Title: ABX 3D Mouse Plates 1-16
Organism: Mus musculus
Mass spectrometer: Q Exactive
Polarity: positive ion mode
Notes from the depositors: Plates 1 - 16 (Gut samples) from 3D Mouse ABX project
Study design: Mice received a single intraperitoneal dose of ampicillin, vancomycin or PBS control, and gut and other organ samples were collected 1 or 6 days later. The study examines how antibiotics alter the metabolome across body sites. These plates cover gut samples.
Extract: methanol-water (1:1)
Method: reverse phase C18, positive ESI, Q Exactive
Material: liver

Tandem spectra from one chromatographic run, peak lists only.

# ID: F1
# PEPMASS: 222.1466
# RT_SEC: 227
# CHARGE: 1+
# mass/charge	height
222.1468	999
58.0655	132
91.9313	115
119.0491	84
178.1227	81
84.9595	68
70.0392	54
163.0376	53
91.0542	49
70.0427	47

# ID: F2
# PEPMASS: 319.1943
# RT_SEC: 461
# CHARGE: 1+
# mass/charge	height
319.1944	999
56.9651	126
157.2528	27
91.0431	25
64.7793	24
83.1741	23
65.7836	20

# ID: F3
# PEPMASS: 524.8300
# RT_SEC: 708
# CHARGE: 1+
# mass/charge	height
184.8895	999
252.8764	714
320.8644	268
90.9767	101
156.8243	52
64.9778	51
152.8958	41

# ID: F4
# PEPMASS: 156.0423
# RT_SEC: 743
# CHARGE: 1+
# mass/charge	height
113.9639	999
72.9375	790
131.9744	581
156.0424	497
150.9690	365
90.9478	322
132.9586	274
74.0968	107
115.9641	105
70.9581	87
